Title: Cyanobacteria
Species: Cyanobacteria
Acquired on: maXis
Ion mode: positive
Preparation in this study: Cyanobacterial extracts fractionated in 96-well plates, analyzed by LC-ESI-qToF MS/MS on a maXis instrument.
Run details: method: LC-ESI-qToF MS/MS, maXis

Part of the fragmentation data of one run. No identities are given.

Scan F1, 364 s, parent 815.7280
117.0674,712
187.1127,831
209.1335,729
216.9217,864
226.9609,814
253.0874,746
288.9306,1000
352.9870,780
399.2222,847
430.9360,780
483.1750,712
573.9744,797
608.7836,729
715.9376,847

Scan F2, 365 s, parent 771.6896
188.9189,962
223.1282,792
226.9522,754
288.9121,717
342.2261,1000
364.9556,754
398.3205,830
419.2375,887
430.9156,811
507.2644,849
547.7960,868
557.8680,887
566.9226,773
578.7993,830

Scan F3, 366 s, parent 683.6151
259.1117,182
523.1927,179
540.2225,179
549.2025,179
553.2411,259
554.2509,208
565.2034,591
566.2101,230
598.2401,1000
599.2339,252
612.8210,175
613.2743,230
630.9208,197
669.1656,175

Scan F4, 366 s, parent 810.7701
164.1097,425
207.0871,460
229.1209,494
239.1457,437
247.2017,425
474.7539,517
547.0977,517
552.7527,437
678.7783,494
682.3338,448
717.8131,483
730.4164,471
766.8995,1000
803.3411,506

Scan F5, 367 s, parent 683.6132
132.9870,102
245.1398,116
294.8694,102
451.2267,96
549.1756,114
549.2299,98
553.2433,116
565.2062,433
581.2314,122
583.2247,100
598.2408,1000
599.2460,325
617.7814,106
638.9578,100

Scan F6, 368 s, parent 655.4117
243.2370,169
419.2087,198
464.2350,201
497.4850,172
509.2193,254
522.2318,229
533.2156,179
534.2184,172
568.2321,674
569.2310,752
570.2386,241
581.1968,232
589.2123,176
653.2659,1000

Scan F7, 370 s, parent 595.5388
214.1120,688
272.1599,656
277.0958,786
305.9108,786
317.1267,852
318.1267,656
331.2441,852
338.2809,967
411.4034,656
467.3095,1000
504.0076,672
553.8387,901
576.2271,738
590.6686,738

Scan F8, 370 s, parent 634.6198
157.0830,754
171.0587,842
287.1513,825
294.2206,737
357.1451,790
362.9402,1000
392.2289,825
430.9128,930
462.2608,737
473.0518,912
516.2169,842
523.0428,930
556.3889,737
558.9684,754

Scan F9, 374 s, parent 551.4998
185.0775,344
186.0885,328
199.0925,1000
214.0161,369
244.1224,402
262.1089,443
271.1535,369
417.2520,336
425.2162,344
433.8454,328
452.2209,361
457.7976,361
465.2390,508
509.2658,344

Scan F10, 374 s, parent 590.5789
121.0667,417
133.0853,887
226.9520,374
310.2731,435
311.7995,400
373.9047,391
380.3185,400
472.8404,400
505.0987,391
509.2689,557
548.2161,391
567.2267,391
573.3923,1000
574.4078,383

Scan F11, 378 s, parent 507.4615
141.0891,495
142.0550,505
171.0606,617
230.0802,617
243.9438,467
259.1123,421
289.0837,551
307.9716,430
351.1812,514
355.0958,635
381.1888,1000
381.3012,439
384.8996,430
423.2331,477

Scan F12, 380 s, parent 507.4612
127.0342,831
155.0683,1000
172.0624,812
215.0918,906
264.9094,982
331.1182,868
371.6501,831
409.6507,793
410.1623,906
435.2371,943
477.9077,831
488.7468,812
496.3551,812
504.8622,812

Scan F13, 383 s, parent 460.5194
127.0388,721
133.9799,595
156.0701,519
185.0994,582
250.0525,823
271.9802,607
285.0319,506
315.1678,658
320.1607,570
377.1910,570
402.8935,620
419.1846,1000
420.1922,519
459.0039,532

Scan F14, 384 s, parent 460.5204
135.0555,553
186.0320,553
186.0863,553
244.9787,592
315.1813,1000
325.2185,579
337.1611,618
377.1984,553
379.7029,645
386.0878,605
388.1470,684
419.1792,592
424.7638,763
444.3488,631

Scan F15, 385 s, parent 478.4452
183.1290,609
271.8951,580
301.1667,681
308.1016,913
338.6523,666
377.0792,580
394.2351,812
403.2075,580
423.7981,623
434.2596,971
435.2599,1000
438.2219,652
450.2826,594
475.2464,869

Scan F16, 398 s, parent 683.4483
135.0019,161
226.9542,187
408.8533,167
507.2384,184
520.1988,167
533.2151,274
535.2036,176
536.1983,167
553.2438,323
554.2446,496
567.2233,596
568.2210,216
582.2446,1000
583.2468,743

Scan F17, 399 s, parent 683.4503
511.2315,92
519.2079,90
523.2315,78
533.2141,83
539.2251,230
540.2411,73
553.2433,384
554.2487,344
555.2525,148
565.2438,142
567.2254,377
568.2280,252
582.2471,1000
583.2476,438

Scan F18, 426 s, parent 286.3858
113.0616,386
149.1340,378
158.9262,323
166.0552,323
175.0185,339
176.9083,315
224.0357,394
229.2264,339
253.0951,315
260.1056,425
268.3081,299
275.7197,354
284.2950,638
284.3281,1000

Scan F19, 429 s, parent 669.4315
258.9131,213
282.2864,244
464.8951,258
524.2309,333
533.2137,262
536.8932,231
539.2332,400
546.4556,293
567.2161,284
582.2452,1000
582.3467,218
583.2507,609
598.2238,227
667.4326,218

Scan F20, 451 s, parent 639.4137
136.0881,281
345.2213,294
397.2529,287
463.7890,294
483.8357,281
493.2175,956
494.2193,619
504.2149,362
523.2381,294
525.2426,287
532.8669,287
537.2114,456
552.2329,1000
553.2403,606

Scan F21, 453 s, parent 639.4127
262.2567,160
326.0967,175
493.2292,599
494.2268,378
503.2009,192
505.2096,209
535.2507,158
537.2021,160
552.2370,1000
553.2421,447
565.1947,180
566.2101,160
579.2090,166
639.4114,226

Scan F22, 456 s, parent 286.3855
95.0826,750
111.8908,650
142.1688,733
220.9318,967
260.8994,617
260.9283,1000
266.2778,700
268.3046,800
284.2951,783
284.3332,667

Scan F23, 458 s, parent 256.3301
110.1047,680
141.9672,533
174.1277,560
184.0207,587
194.9031,627
195.9182,614
207.1934,627
209.9952,560
215.0295,1000
216.0001,667
219.1344,587
226.1764,640
229.9896,640
231.9258,640

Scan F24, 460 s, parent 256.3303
91.9980,914
104.8942,870
116.1075,891
117.1066,957
124.0182,826
168.1572,935
179.1253,1000
189.0808,848
232.0158,848
238.0799,870
250.2286,783

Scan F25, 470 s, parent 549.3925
215.1035,215
368.8936,210
405.2369,224
420.2858,215
421.2332,453
433.2066,388
461.1975,430
467.5343,215
475.2152,210
491.2440,229
493.2468,322
520.2414,360
521.2507,1000
522.2568,360

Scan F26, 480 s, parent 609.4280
243.9486,522
247.9269,487
475.2045,770
477.2213,735
494.2562,708
503.2433,496
504.2370,522
515.2380,664
533.2610,478
550.2491,708
559.2303,451
559.2748,1000
578.2585,469
591.2573,513

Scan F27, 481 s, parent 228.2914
111.1166,522
114.0733,444
117.9348,555
128.9520,456
145.9243,1000
155.9955,444
157.1058,644
163.9405,567
163.9624,456
171.0929,500
186.9565,889
197.1066,589
209.1485,511
210.2174,833

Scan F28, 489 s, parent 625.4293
238.0124,560
345.0228,520
451.2193,552
488.2060,480
492.2133,1000
493.2577,848
494.2635,584
503.2377,760
504.2658,616
521.2653,552
538.2598,880
547.2324,696
565.2442,696
566.2502,488

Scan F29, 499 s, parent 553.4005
186.8927,507
270.9798,493
282.8823,521
288.9108,521
311.3105,589
416.4029,575
420.1955,493
420.9993,534
424.8963,589
486.8741,589
500.5789,658
519.0013,850
550.6196,603
551.3578,1000

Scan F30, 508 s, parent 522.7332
190.9240,594
252.8733,766
287.3174,641
288.9115,578
298.3415,703
337.8466,735
378.7649,1000
388.8362,594
389.1508,625
426.8379,657
456.8455,719
487.8855,609
503.3573,625
520.3224,594

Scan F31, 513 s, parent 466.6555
135.0556,483
158.9620,460
242.2896,506
258.8919,425
262.9284,793
271.3344,655
286.3101,540
288.9260,1000
301.9784,494
329.1990,506
421.3477,425
444.1852,437
450.7847,425
461.0016,517

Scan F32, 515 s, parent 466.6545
95.0109,786
197.0569,536
206.0383,1000
214.2581,804
251.0162,625
316.9718,732
330.9156,768
367.1418,714
415.3487,696
440.8698,696
460.1727,768
464.2663,839

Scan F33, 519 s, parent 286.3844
50.9234,525
58.0821,414
172.1668,455
194.1871,414
220.9340,404
225.2558,586
238.9464,354
251.1673,394
261.8354,414
268.2993,424
284.2856,424
284.3359,1000

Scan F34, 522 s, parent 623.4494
476.2190,311
477.2285,545
503.2417,315
515.2397,321
521.2552,300
531.2376,797
532.2405,394
533.2542,381
550.2573,605
551.2612,609
559.2341,719
560.2379,296
605.2745,1000
606.2762,402

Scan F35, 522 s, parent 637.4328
184.8884,141
226.9491,172
283.2678,129
470.6890,141
491.2419,243
492.2433,313
493.2687,267
499.1598,158
550.2567,1000
551.2636,558
559.7371,129
563.2271,141
581.2354,169
634.4009,124

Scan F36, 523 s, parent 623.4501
485.2327,464
494.2674,272
503.2357,268
515.2490,316
531.2394,1000
532.2403,481
533.2580,305
550.2562,553
551.2633,656
552.2651,421
559.2328,472
560.2374,664
605.2709,468
606.2840,443

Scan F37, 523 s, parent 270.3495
105.0675,573
135.0506,622
145.8867,427
156.0403,573
169.1078,1000
191.8790,549
199.0416,488
209.0652,500
254.1815,463

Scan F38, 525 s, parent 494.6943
97.1032,1000
200.9829,732
214.9108,750
226.9525,607
242.2874,786
256.2983,732
270.3142,643
283.1703,768
288.9279,625
361.0631,697
451.7980,643
455.3065,625

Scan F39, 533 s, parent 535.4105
227.9571,365
249.1938,327
260.7961,308
329.0138,295
330.9257,353
405.2171,346
434.2021,442
435.1722,333
435.2509,993
447.2159,776
461.2242,839
507.2800,1000
508.2710,839
533.2479,461

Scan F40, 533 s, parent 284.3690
126.9779,673
127.1439,949
130.0409,776
137.1207,811
166.9282,1000
168.2186,931
184.8906,690
191.1407,793
191.1792,741
200.1740,776
209.1913,914
214.2110,690
241.1223,914
244.7662,724

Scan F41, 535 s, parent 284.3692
102.0926,811
122.1350,717
127.1483,981
129.1076,1000
156.1343,830
181.0553,830
205.1931,811
243.8827,679
248.2647,849
249.8472,679
254.1427,830
258.9100,981
273.9648,679
281.9323,736

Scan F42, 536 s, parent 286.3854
189.9815,116
207.1158,100
220.9315,170
256.1132,108
257.9474,143
284.2949,1000

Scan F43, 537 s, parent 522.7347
270.3139,1000
282.0860,679
350.8969,524
383.8337,512
385.1641,416
446.8332,476
464.5092,548
490.2995,559
491.0575,452
498.9948,452
507.2868,500
519.3814,488
520.3885,476
520.4249,452

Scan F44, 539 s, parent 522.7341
158.0320,513
184.8851,526
263.1306,615
270.3135,1000
292.8876,513
311.1845,462
320.8544,474
329.0785,513
369.8830,500
394.8535,615
415.1123,692
468.8505,526
519.2636,474
520.5853,462

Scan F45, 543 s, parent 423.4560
167.1055,407
205.1077,393
209.0675,348
274.1230,445
288.9196,1000
295.1985,318
296.2000,326
343.2023,341
350.3941,363
375.1750,422
382.2451,326
394.1068,348
394.3478,341
421.2297,578

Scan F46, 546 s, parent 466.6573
129.9864,758
155.1465,790
158.9589,871
165.0927,806
219.0164,710
242.2915,903
254.9492,661
257.8835,661
270.3139,1000
304.6837,661
385.1878,710
390.3124,823
437.3041,742
464.2395,629

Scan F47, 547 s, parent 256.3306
47.8998,593
97.1050,831
119.0891,627
122.1087,1000
123.1178,881
134.9671,627
172.8826,678
183.1955,644
190.9977,678
195.2446,864
223.1373,763
224.1728,831
233.8921,593
238.2575,695

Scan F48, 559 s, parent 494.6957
226.9513,1000
237.9751,241
270.3217,241
288.9189,528
308.1422,200
385.1800,261
385.2326,384
394.9685,200
428.2231,236
447.7635,205
465.3762,200
472.2086,231
475.7823,297
492.5459,282

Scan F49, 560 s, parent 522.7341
185.1315,617
236.1218,617
270.3087,1000
283.1734,500
321.8569,564
357.3597,649
367.1600,553
385.2285,500
386.9119,542
403.2481,500
411.8679,553
519.3614,500
520.2120,479
520.5706,798

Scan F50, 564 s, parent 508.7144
209.0278,750
213.0715,792
220.9409,937
234.8918,1000
244.8788,771
254.8799,875
288.9102,854
294.9317,896
303.8966,875
371.1629,937
372.3641,729
505.8062,875

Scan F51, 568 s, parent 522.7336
133.0692,945
185.8904,927
216.9191,836
282.2702,1000
288.9311,709
311.2200,781
320.8726,890
324.9700,745
384.8601,836
386.1844,800
439.1078,763
479.3871,781
519.5318,763
520.4528,800

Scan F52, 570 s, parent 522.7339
150.9599,552
214.1561,609
221.1361,460
226.9574,529
252.8745,632
297.1294,460
317.9075,460
437.2093,632
460.1938,563
474.1918,598
477.9165,621
485.7911,517
489.3013,506
520.5867,1000

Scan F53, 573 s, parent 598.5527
144.0730,383
177.1098,461
226.9510,1000
313.3228,375
346.2469,453
364.9259,352
380.2877,414
388.3107,406
430.9117,391
508.8172,430
565.3331,469
584.4667,430
588.4027,352
595.3849,532

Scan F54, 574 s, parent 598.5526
254.8832,512
303.9002,537
336.7468,537
361.8846,512
362.9216,610
468.3008,598
524.7751,573
561.3813,512
563.3586,537
588.4269,695
592.6403,524
595.8317,598
595.9138,683
596.4163,1000

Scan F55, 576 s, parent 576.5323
226.9497,298
271.2101,347
309.2831,411
337.2806,331
372.1806,363
441.8739,427
442.8924,323
492.5206,395
538.0447,339
540.3641,339
565.4011,339
573.3850,548
573.4417,371
574.4052,1000

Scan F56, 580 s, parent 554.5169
315.8674,543
342.1940,543
358.7647,467
413.3883,533
489.4906,565
542.9050,500
543.3826,1000
544.3802,500
544.8724,467
551.3664,467
551.4219,467
552.3334,478
552.4073,522
552.8945,967

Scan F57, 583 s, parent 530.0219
133.0877,562
226.9442,360
233.1778,386
314.2390,386
341.3476,465
463.0747,447
497.3215,430
521.3553,447
521.6930,360
521.8611,623
523.8676,395
526.2930,421
527.3918,1000
528.3893,377

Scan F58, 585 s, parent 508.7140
166.0912,679
173.1181,630
232.1337,630
243.1503,741
254.1462,766
260.9055,642
317.1766,716
320.6872,741
371.1690,852
448.3154,642
499.3433,716
499.3776,691
499.8668,852
506.5659,1000

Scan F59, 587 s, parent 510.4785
115.1104,58
198.8195,58
202.0985,56
227.9541,58
268.2941,62
306.8987,76
471.7937,55
499.3376,59
507.3427,71
507.7043,55
508.3390,87
508.5829,1000
508.7045,56
508.8727,53

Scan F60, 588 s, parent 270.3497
70.8901,845
137.1301,690
149.1366,690
184.8880,707
202.9905,620
223.2088,1000
228.2276,620
235.0622,603
268.1736,776
